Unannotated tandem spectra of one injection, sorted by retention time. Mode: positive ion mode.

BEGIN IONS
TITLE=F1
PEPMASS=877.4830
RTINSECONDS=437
191.1470 8
309.1919 5
401.2351 5
406.3112 5
433.1848 5
511.0522 5
543.3102 4
554.7538 4
566.1994 7
573.2673 4
620.2400 4
622.3002 4
629.9391 11
640.2556 10
650.3934 4
654.8416 7
733.5530 4
742.8010 4
791.0778 4
796.0230 4
797.3465 4
803.5533 6
815.8469 4
838.0864 11
842.3003 4
844.4182 4
856.2748 6
860.3169 8
861.4083 5
861.5001 5
861.5317 4
877.4930 100
END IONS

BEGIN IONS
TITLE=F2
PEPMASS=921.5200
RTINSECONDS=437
304.2648 61
473.2574 94
505.5523 53
535.1844 58
572.1445 56
584.3137 100
590.1534 50
606.0998 61
645.7120 72
673.3150 58
681.0646 69
720.9965 81
724.2343 56
727.3365 56
753.7892 72
757.6870 53
766.4257 67
788.8859 97
837.3588 78
847.2286 61
851.4771 56
864.6935 53
875.2571 94
875.3351 50
878.1364 81
878.3568 56
881.2266 58
896.9377 61
900.3422 50
904.5052 50
906.4437 56
906.5518 92
END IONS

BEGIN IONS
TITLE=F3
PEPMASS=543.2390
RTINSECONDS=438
100.1078 37
117.0729 44
120.0867 43
142.9455 100
151.0569 51
157.0658 46
159.0343 33
163.1119 43
217.0395 35
256.1022 46
276.1481 33
295.1303 33
299.1190 43
310.2337 33
342.0880 40
343.2174 48
355.1685 59
373.1630 86
409.6634 63
413.1849 38
417.1061 46
421.2302 46
423.2103 37
427.1595 38
431.1652 35
442.7966 44
443.1781 56
463.3181 49
503.2307 49
503.2847 48
505.3092 86
507.8088 46
508.2411 71
514.7344 95
525.2572 44
536.2563 37
END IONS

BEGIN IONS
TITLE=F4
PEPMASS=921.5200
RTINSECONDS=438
248.0701 6
313.1547 4
465.0811 4
465.2915 4
476.9861 10
512.1675 5
561.3690 5
567.3066 4
646.1661 4
649.3357 4
662.2563 4
680.7807 4
706.3763 6
709.4659 4
722.3790 8
776.7168 4
808.2672 4
817.5012 6
822.8400 4
830.4981 4
842.5469 7
851.1803 5
856.8898 5
860.3475 6
863.2768 7
863.4770 4
869.5919 4
872.3819 4
888.5388 4
895.9946 5
905.3468 5
912.8782 4
913.4725 4
913.9647 8
921.5068 100
921.5330 22
END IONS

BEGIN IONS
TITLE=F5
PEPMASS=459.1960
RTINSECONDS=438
107.9767 25
133.0899 46
134.0644 45
141.0923 21
163.1233 38
165.0969 29
169.0231 44
215.0850 37
220.1411 21
237.1068 22
243.0583 22
251.1366 26
257.1037 23
269.1988 26
296.1971 37
322.2643 26
329.1495 28
342.9161 31
343.1333 100
343.1474 21
357.1450 85
357.2352 29
359.1238 24
368.6786 21
373.1614 48
385.2120 21
387.1667 20
389.2413 24
396.1178 22
399.2220 43
403.1521 37
403.1780 34
416.3728 29
423.3230 37
441.2072 28
442.2866 24
END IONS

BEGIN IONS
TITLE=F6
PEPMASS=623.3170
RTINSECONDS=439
115.0858 60
175.0319 21
206.0787 24
238.1368 23
244.1286 23
260.1306 100
261.0853 26
286.1433 25
288.1216 27
318.6565 23
319.1109 38
320.2144 23
355.1685 24
359.2151 29
372.2373 24
385.2236 30
409.1097 45
430.9738 43
435.0099 30
435.9925 55
464.2443 27
483.5820 42
487.5512 63
491.2703 24
492.1352 51
511.1694 32
537.9881 39
538.6691 21
547.7810 24
581.3022 30
583.3312 24
600.2795 23
614.3315 23
END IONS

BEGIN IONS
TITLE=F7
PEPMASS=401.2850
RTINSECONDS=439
69.0335 17
112.1126 16
122.1158 17
123.0505 17
123.1140 17
186.0862 19
196.0938 31
217.1273 26
223.0976 16
229.1000 16
237.1700 17
245.2364 16
261.1958 15
277.1915 49
277.2008 16
278.8578 16
281.9388 16
305.2347 29
306.2499 27
309.2110 31
313.1503 18
313.2083 18
319.0499 19
319.2322 37
319.2619 31
324.2655 16
332.6998 26
347.1652 16
355.1292 18
360.2783 100
362.1800 29
364.1792 21
372.1443 46
382.2904 18
383.2305 21
384.2807 77
END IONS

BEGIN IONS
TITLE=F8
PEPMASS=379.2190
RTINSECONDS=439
93.0770 42
97.0432 39
115.0552 61
135.0361 44
137.0609 37
146.1071 74
155.1603 37
189.1326 44
193.0504 35
193.0886 40
198.1447 35
205.1109 62
214.1430 42
225.0700 37
225.1221 52
234.0823 46
237.1504 49
239.0612 61
248.9642 40
249.0507 35
265.1055 35
291.1648 54
293.1408 44
296.1259 46
297.0469 42
297.0990 46
297.2206 42
298.2079 37
323.1425 37
333.1866 91
333.1985 100
333.2145 40
334.2059 44
334.2903 89
347.1506 44
361.7783 46
END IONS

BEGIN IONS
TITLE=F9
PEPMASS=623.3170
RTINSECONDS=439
149.0651 32
205.1961 25
216.0600 21
219.1016 28
288.9407 21
295.1740 26
340.8146 22
354.1950 21
355.1287 25
371.7909 32
389.1432 31
397.9561 21
407.2914 21
460.3091 21
461.3814 24
464.2301 27
466.1471 30
495.2334 21
502.2509 24
505.1930 38
518.1053 24
520.0853 24
521.1709 21
525.3560 28
536.2121 21
537.1406 39
538.2859 24
552.3533 31
553.2693 24
580.8071 26
582.0869 24
583.3027 22
594.3257 100
595.3187 41
602.5350 52
606.3770 34
END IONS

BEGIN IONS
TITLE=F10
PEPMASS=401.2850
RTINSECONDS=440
84.0441 27
85.0387 27
93.0659 27
97.1118 100
110.0218 27
111.0888 41
145.1056 60
167.0814 31
178.0196 31
193.0316 36
196.1016 59
197.1375 38
210.1437 41
238.0587 28
241.1967 33
259.1064 28
261.1319 49
277.2041 42
279.1758 29
284.2155 40
290.2184 35
296.1485 92
302.1753 31
306.1245 38
320.1185 54
320.2714 51
328.1626 35
330.0755 29
346.0833 31
355.2607 40
360.2824 31
373.0341 28
384.2589 44
384.2741 30
384.2913 46
401.2873 51
END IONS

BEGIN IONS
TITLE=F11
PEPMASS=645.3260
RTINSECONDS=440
228.1314 15
235.0174 13
236.0834 19
253.1088 12
316.1560 11
327.1790 17
334.2468 9
339.0418 12
339.1646 11
355.0858 10
404.1392 11
413.1274 9
426.2016 17
467.7232 18
472.0782 10
484.2831 10
493.5997 10
502.2661 10
511.2641 12
522.1526 11
524.1598 14
544.9551 11
547.4150 20
557.3601 13
564.0786 13
573.2833 14
584.2838 11
589.2465 18
592.8752 12
604.3251 15
605.1530 10
605.8237 13
609.3550 9
614.3619 10
628.0846 10
645.3334 100
END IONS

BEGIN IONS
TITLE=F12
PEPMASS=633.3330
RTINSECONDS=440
100.9395 45
133.1058 39
177.1109 76
191.1021 41
247.0934 41
251.1435 51
262.1783 45
287.1599 76
300.2104 57
310.1003 37
354.2514 41
370.0982 94
376.2038 39
385.1722 63
414.7023 86
428.1421 47
439.2567 51
464.2587 49
469.2475 69
472.1511 47
511.2957 43
521.2034 61
540.9998 43
543.3061 100
545.2295 47
548.9829 43
551.1334 49
573.2807 39
574.1862 41
588.3538 39
603.2252 45
604.8195 47
606.7438 63
607.0749 49
614.6690 57
END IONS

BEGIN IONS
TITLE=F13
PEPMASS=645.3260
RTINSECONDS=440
99.0848 37
99.9867 31
125.0756 100
207.0776 38
214.1436 29
235.1499 34
247.1059 43
261.1538 54
280.1659 66
322.2447 35
326.8335 32
333.2027 32
368.2202 52
413.1263 34
442.3530 38
450.1686 35
464.0712 31
464.7569 31
471.2343 29
512.2172 29
522.1476 40
523.1590 45
523.1734 62
547.0641 46
554.3094 42
559.1370 31
563.3970 35
563.8340 42
565.1207 40
623.8055 69
636.3441 43
636.3644 31
END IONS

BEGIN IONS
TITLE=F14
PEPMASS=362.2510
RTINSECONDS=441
181.0974 100
181.1051 29
182.0958 3
182.1071 5
198.1099 3
198.1263 17
279.1298 2
280.2019 17
280.2177 5
299.2211 3
321.1348 3
322.1414 3
END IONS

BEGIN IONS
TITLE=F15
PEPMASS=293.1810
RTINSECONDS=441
71.0493 18
79.9911 26
83.0648 18
93.0692 19
105.0725 50
109.0667 19
121.0702 41
127.0736 28
130.0623 22
131.0930 50
133.0963 19
133.1048 23
138.0971 32
142.9320 19
147.1142 20
149.0892 19
151.1132 100
155.1137 18
165.1366 23
166.1673 18
166.9139 18
173.1310 18
181.0868 20
182.1109 18
191.1479 20
196.0564 19
197.1370 34
200.1413 31
201.1295 18
204.1750 20
248.2044 26
250.1535 23
253.1631 38
265.1158 32
265.1807 20
275.2023 27
END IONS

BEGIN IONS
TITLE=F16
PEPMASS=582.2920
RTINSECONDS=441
99.0421 16
112.1156 17
112.9859 28
197.0869 18
200.1606 17
213.1119 16
267.0810 30
268.1649 19
271.1502 18
341.1986 70
425.2244 20
429.0253 20
438.2435 18
447.2329 16
453.1201 40
463.2592 16
484.3788 100
484.4005 18
485.3802 38
485.4004 68
519.7902 55
536.2119 34
542.3071 25
543.1275 38
543.1409 98
552.7543 18
553.2770 45
557.2837 30
560.2892 17
564.3425 71
564.3669 18
565.3694 26
565.7123 25
573.3070 30
END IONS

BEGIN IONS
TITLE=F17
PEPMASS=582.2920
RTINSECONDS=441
100.1130 7
174.1161 8
179.1094 5
282.2703 6
311.1332 5
318.1034 5
327.2534 8
338.2075 5
345.1592 9
359.1967 8
365.8375 5
385.3173 5
397.9424 5
413.3193 6
440.2056 5
447.2459 16
478.1977 6
482.3695 6
483.3849 11
484.3662 6
484.3927 100
485.3810 11
485.4069 20
501.3470 5
514.7601 7
534.8117 9
537.1735 11
541.3130 6
543.1329 14
543.1534 37
553.7855 8
564.3013 6
564.3481 35
566.3630 5
573.3027 5
573.7851 13
END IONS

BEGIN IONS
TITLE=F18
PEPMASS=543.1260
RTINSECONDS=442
93.0657 33
103.0794 78
113.0584 31
135.0817 31
149.0251 31
152.1122 40
170.1223 30
188.9968 30
193.0446 33
209.0556 30
241.0553 33
248.1377 33
270.2066 31
281.1138 43
291.1603 31
295.0765 31
311.0958 48
325.1104 37
340.1396 79
343.1179 34
357.2428 30
364.7299 100
365.2274 33
389.7548 48
393.1813 34
404.0181 31
410.2491 54
446.1864 31
453.2230 52
458.8127 66
462.1496 36
471.1510 37
471.3687 30
480.3386 34
525.1965 49
525.3396 34
END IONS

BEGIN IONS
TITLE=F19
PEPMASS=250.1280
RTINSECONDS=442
77.0367 10
80.0482 7
83.0896 10
93.0679 8
107.0890 10
113.9607 10
119.0816 9
119.0864 8
134.0603 7
136.9995 7
137.0315 8
142.0828 9
145.1030 13
150.0915 9
164.0439 8
173.1243 9
175.1411 8
182.1058 13
191.0006 7
192.9759 15
195.1065 8
204.9480 8
208.0734 10
220.1079 20
221.1197 16
222.1220 30
222.1313 42
233.1443 24
234.1306 24
234.1421 26
235.1340 100
235.1454 24
235.1606 10
236.1445 12
END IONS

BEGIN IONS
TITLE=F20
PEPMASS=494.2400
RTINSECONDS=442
91.0581 23
107.0492 21
111.0455 20
132.0444 23
151.1548 25
152.1026 20
176.0744 26
177.0251 24
237.0967 26
238.0695 21
265.1010 33
266.1328 22
270.1086 22
270.2454 55
271.1192 100
273.1462 22
279.1230 74
279.3209 28
282.2389 25
283.1062 26
297.2614 23
306.8470 21
331.1819 56
331.1975 38
336.2524 26
375.0970 26
387.2114 61
394.1384 22
401.1743 22
408.1553 23
409.2863 28
413.2043 38
437.1428 41
471.0846 37
485.2724 29
487.2650 26
END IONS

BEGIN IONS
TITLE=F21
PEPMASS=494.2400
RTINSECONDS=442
120.9413 13
136.0672 13
167.0913 33
179.0659 14
190.0724 23
210.1286 23
221.1456 14
231.0865 14
238.2288 14
239.0944 13
240.0646 27
241.1581 34
265.0766 18
265.1011 22
265.1147 18
269.0399 16
307.1584 20
309.1127 25
331.1331 19
331.1909 62
353.1238 13
365.0777 15
376.1672 16
383.1254 24
387.2179 100
396.6971 17
402.1708 13
410.9437 14
413.1031 14
423.7461 48
435.1840 25
435.2340 16
437.1322 25
472.7360 13
477.2292 14
477.2508 13
END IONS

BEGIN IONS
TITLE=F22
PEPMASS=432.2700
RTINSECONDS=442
81.0668 6
95.0502 6
136.0577 26
136.0679 100
136.0789 37
146.0075 6
147.1164 9
173.0543 22
175.0812 6
187.1151 8
191.1390 9
201.0956 6
208.0744 6
227.0286 9
227.1435 9
233.0541 8
233.1284 7
247.0817 6
252.1109 9
267.1844 6
277.2276 9
281.1624 12
283.1562 8
293.1857 15
336.6628 9
342.2131 6
350.1028 6
387.1920 6
388.0160 6
388.2363 6
388.9293 7
389.1268 12
392.2462 6
392.2628 9
403.2618 13
432.2673 77
END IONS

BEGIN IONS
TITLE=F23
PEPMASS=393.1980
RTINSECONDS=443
105.0240 37
111.0441 38
122.0625 35
153.1338 29
187.0793 35
199.0735 44
200.1031 28
216.9560 32
217.1094 29
232.1624 57
234.1878 31
236.0648 35
241.1978 37
246.0473 29
253.1048 41
264.1364 76
264.1808 44
265.0720 29
266.2082 31
273.1881 35
274.1571 34
275.1319 35
275.2043 72
277.8023 29
278.1286 49
279.0268 81
295.2971 59
307.1696 50
334.2065 32
347.1665 62
351.2196 37
352.1704 44
352.9879 29
353.2067 29
353.2411 100
360.1671 41
END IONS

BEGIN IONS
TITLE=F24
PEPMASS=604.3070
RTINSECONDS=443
133.0814 31
147.0854 27
151.0496 23
171.0683 23
175.0883 23
177.1109 32
195.1303 48
233.1166 27
261.1420 25
293.1566 27
323.6907 24
348.2733 42
357.2099 24
383.2620 24
399.7716 32
409.1621 40
409.2994 26
417.3267 32
420.3396 42
442.2852 31
473.2926 32
482.7497 33
486.3029 26
491.2662 34
501.0655 27
522.1547 32
524.1658 23
529.2000 26
546.2579 23
559.1032 34
565.1150 49
565.1313 100
573.2058 35
587.3986 29
595.3102 56
596.3586 30
END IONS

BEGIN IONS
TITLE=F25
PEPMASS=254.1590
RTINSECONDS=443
79.0580 16
96.0543 35
107.0844 19
115.0182 16
119.0136 21
119.0315 23
128.0384 22
133.0916 19
137.1000 22
142.0731 19
146.0908 17
149.0959 17
153.0232 18
155.0857 19
157.1010 20
161.1355 16
168.0923 17
171.9105 19
177.0843 16
182.0962 16
184.1132 18
186.1058 22
191.0440 16
195.1093 16
199.1617 16
206.0302 17
208.1236 24
209.1271 35
211.1311 20
212.1423 17
222.1238 17
225.1183 29
225.1593 100
239.1790 46
240.1702 19
254.1621 32
END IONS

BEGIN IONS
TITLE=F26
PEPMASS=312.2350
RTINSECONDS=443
70.0680 100
81.0731 77
83.0642 38
105.0664 32
106.0726 64
108.0449 34
111.0841 50
113.9648 36
117.0709 36
131.0874 32
135.0342 34
138.0623 46
147.0800 32
148.1215 46
149.0228 54
149.1064 36
150.0116 34
151.1112 34
157.1025 41
173.0889 39
175.1178 52
205.9426 48
211.1184 46
214.0963 59
224.0683 32
225.8605 32
238.1778 39
238.8800 43
248.1184 71
271.1383 84
272.1112 38
283.0197 32
294.7298 34
295.1094 38
END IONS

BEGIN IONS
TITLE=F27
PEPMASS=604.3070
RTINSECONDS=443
89.0672 42
107.0847 22
137.1300 24
145.0671 26
165.0696 23
192.9241 36
218.7822 34
223.2084 24
246.1514 27
271.1100 23
288.2213 62
289.1988 24
318.1119 22
341.1886 24
346.1363 30
364.1886 29
392.2000 52
403.2052 38
406.2024 24
415.2153 26
432.1923 30
432.9757 36
451.6904 25
475.2846 28
493.2629 30
505.1100 51
514.0157 29
522.3239 23
536.8084 26
537.8382 36
540.2333 38
544.2856 27
565.1260 100
566.1302 30
587.2724 25
590.4598 23
END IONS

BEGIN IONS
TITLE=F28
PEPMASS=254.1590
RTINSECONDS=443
84.9631 66
91.0525 24
93.0588 84
95.0921 43
105.0731 37
106.0307 38
107.0505 36
109.0722 53
110.1048 25
111.0802 42
113.9764 26
117.0694 24
118.0314 25
120.0635 24
125.0574 33
135.1184 33
139.1134 28
148.0808 32
156.0827 30
157.0341 24
170.0708 24
171.0978 25
177.1641 26
195.0429 33
196.0889 28
196.1073 33
210.1375 28
211.0916 28
211.1283 54
225.1513 100
226.1622 33
226.1759 41
237.1370 32
239.0853 29
239.1623 58
239.1736 28
END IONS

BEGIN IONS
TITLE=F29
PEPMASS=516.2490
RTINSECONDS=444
69.0713 13
104.1109 18
120.0762 10
125.0578 21
170.0766 12
173.0804 12
173.9275 16
185.0438 10
187.1293 10
221.1344 13
242.1465 11
317.1354 10
319.6958 11
332.1938 14
340.8242 13
343.1826 10
348.1335 17
355.0759 10
385.2601 23
388.7042 10
393.7595 13
401.2551 10
406.7368 19
416.2927 18
417.1718 16
429.1940 11
445.2420 11
454.2226 10
475.3057 11
476.2432 12
487.2629 100
487.7542 13
488.2551 14
498.1422 14
507.2715 13
507.7699 29
END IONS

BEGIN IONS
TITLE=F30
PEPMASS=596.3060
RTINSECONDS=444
81.0724 38
163.1106 39
191.1439 39
195.1046 41
232.1130 43
265.1113 39
298.1433 46
309.9711 43
352.2120 38
355.1813 43
366.1768 36
382.1694 38
384.6749 54
411.1798 36
438.2397 46
444.9543 41
448.1664 41
455.2863 68
468.0464 39
474.4229 38
505.8648 68
511.1616 100
517.3906 43
545.2689 39
550.2495 45
552.0233 54
555.7915 39
557.0137 43
557.3254 43
560.7599 39
569.8303 48
579.1385 82
579.3266 88
588.2809 38
END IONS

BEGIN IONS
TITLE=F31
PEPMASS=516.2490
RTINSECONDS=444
108.0449 43
122.0563 41
133.0850 47
136.0632 40
140.0629 38
174.0651 51
176.1593 45
187.0789 38
213.1089 43
224.1325 41
266.2242 41
277.1384 87
291.1627 40
293.1045 49
330.2552 45
339.1763 100
370.0558 62
371.8684 62
372.1992 45
375.1290 72
394.2116 45
395.3589 49
416.2773 43
427.2573 45
428.8148 45
445.2865 68
462.0215 72
473.3307 70
476.1749 47
484.8871 40
487.2706 47
499.3108 40
502.7748 47
END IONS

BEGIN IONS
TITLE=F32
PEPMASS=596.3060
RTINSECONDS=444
122.1002 19
133.0878 25
137.0914 12
210.1168 21
217.1335 71
286.3172 14
288.1328 20
313.1854 21
332.1551 15
355.3679 13
358.1180 20
358.1863 18
379.1342 13
393.2017 12
434.1172 14
434.3831 13
465.2435 16
479.9664 13
511.1361 22
511.1619 58
512.1751 12
514.0646 17
529.5575 13
536.7935 19
555.2119 27
556.2544 14
557.3459 48
567.3034 22
585.1053 18
588.3273 25
596.3063 100
END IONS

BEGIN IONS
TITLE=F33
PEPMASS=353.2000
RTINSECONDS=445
83.0825 24
83.0932 37
95.0913 100
107.0492 30
117.0652 46
138.1323 31
149.1308 72
151.0765 51
156.1852 55
161.0499 56
171.0740 29
179.0759 43
181.0972 26
193.0771 47
193.0907 45
198.0724 26
207.1070 25
209.0984 34
221.1219 47
223.1390 51
237.1754 77
251.1245 26
251.1400 40
252.1597 34
254.1766 28
265.1391 25
267.1191 42
267.1755 34
268.1600 26
279.1603 69
293.1733 36
293.1890 27
294.1812 28
295.0770 79
312.1611 34
325.1326 30
END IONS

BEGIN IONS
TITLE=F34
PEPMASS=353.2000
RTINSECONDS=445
69.0706 41
81.0731 55
91.0534 50
123.0456 34
125.0644 35
133.0727 28
135.1125 30
136.0555 35
138.0572 62
143.1138 31
150.0972 45
174.0744 49
192.1005 51
193.0883 28
204.1829 77
206.1945 55
210.8731 32
222.2136 32
223.1454 31
225.1138 28
240.1093 41
251.1305 96
252.8183 43
253.8762 64
254.2451 32
261.1240 31
265.1399 76
265.1514 70
265.1679 34
266.1477 53
272.1467 32
279.1655 94
294.1473 32
322.2643 100
326.2265 39
335.2162 49
END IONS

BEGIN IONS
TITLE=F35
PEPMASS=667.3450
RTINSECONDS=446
157.1107 5
163.9665 4
173.1126 3
219.1151 3
231.1439 3
291.1147 2
352.9866 3
369.2624 4
374.1667 3
412.1353 3
421.2397 3
448.9238 3
453.1508 4
470.1542 3
474.2173 4
485.9750 3
496.2520 3
496.2809 2
496.4742 4
509.4383 3
529.1258 6
537.2633 3
549.2256 3
585.9630 3
600.8356 3
609.7151 4
620.9745 3
637.7608 7
650.1089 4
650.2528 7
650.3348 3
650.4219 4
651.3102 7
658.3473 6
667.3528 100
END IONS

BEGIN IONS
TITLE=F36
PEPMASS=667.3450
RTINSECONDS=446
133.0883 57
137.0985 39
184.0755 46
201.8897 41
253.0866 98
253.1940 46
283.1802 43
309.1983 52
354.2276 61
389.1207 43
397.2589 43
431.9145 43
440.7015 52
459.1732 65
485.4276 41
506.3013 43
523.3046 52
554.2350 48
569.1948 48
574.9708 100
582.2910 52
585.3052 43
590.2062 46
598.7877 63
601.1694 72
617.2632 43
626.2017 54
638.3787 61
649.8499 52
654.6171 41
658.8300 48
661.6570 50
END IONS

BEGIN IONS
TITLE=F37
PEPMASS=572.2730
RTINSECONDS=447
179.0999 28
187.1034 35
206.0771 24
233.1649 33
243.1561 24
252.1520 25
262.1861 28
286.1127 33
308.1725 53
309.1862 24
310.1662 27
318.9565 28
322.1444 25
337.0127 66
338.1516 25
359.2640 45
389.1522 59
421.2512 24
424.0414 24
445.2524 33
449.9719 25
451.9203 47
457.2403 28
458.2332 29
473.2463 54
479.8312 36
492.1176 37
510.2945 24
513.1793 25
525.2554 65
543.8178 29
544.2803 27
554.8108 24
555.2915 100
563.3029 26
572.2652 65
END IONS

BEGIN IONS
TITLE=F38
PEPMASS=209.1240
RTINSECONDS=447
67.0149 5
67.0553 6
68.9952 5
84.9604 16
84.9676 15
85.9612 5
86.9552 5
86.9624 7
91.0539 17
93.0742 15
93.9810 6
107.0928 5
122.9575 15
123.0515 6
137.0338 5
139.0555 7
139.0796 6
149.0738 11
153.0818 7
153.0899 5
154.0688 6
165.0547 5
167.0446 11
179.0855 5
179.0995 33
179.1088 53
180.1064 10
181.1210 5
192.0931 5
193.0780 9
193.1199 23
194.1286 100
194.1391 35
195.1066 7
195.1453 33
196.0300 6
END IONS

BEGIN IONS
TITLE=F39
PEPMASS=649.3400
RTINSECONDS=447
135.1227 34
155.1028 12
201.1172 23
249.0764 11
284.2462 11
323.1896 10
324.1423 11
369.2144 12
371.1602 13
373.1483 15
385.1254 10
409.2080 10
414.2579 13
420.8605 12
425.2354 15
431.1997 10
433.5140 15
470.2932 13
476.2958 10
485.8470 14
492.1706 17
501.1851 9
516.7048 27
523.4767 12
535.3127 10
550.2008 11
564.2291 10
565.1332 21
568.1882 13
572.7148 21
604.1765 12
610.1479 12
616.3282 25
620.7863 17
631.3470 19
649.3382 100
END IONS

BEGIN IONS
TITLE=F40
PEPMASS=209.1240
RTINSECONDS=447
84.9597 32
84.9682 5
85.9638 4
86.9551 11
92.0535 4
96.9965 6
99.1018 4
100.9608 4
103.0464 4
106.0305 8
109.0057 10
109.0631 4
118.0246 4
120.9555 4
122.9698 4
123.1264 4
124.0586 4
125.0619 6
135.0808 4
137.1272 5
151.1086 4
154.0720 8
165.0698 7
165.0759 4
167.0717 8
169.0778 5
178.0784 4
179.1080 43
180.1109 12
183.0988 4
194.0944 9
194.1318 100
END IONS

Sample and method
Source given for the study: cover crops
Preparation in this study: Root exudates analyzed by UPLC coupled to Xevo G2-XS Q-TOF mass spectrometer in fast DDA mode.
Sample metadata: material: root exudate
Study: CoverCrop RootExudates LCMS/MS DDA
Repository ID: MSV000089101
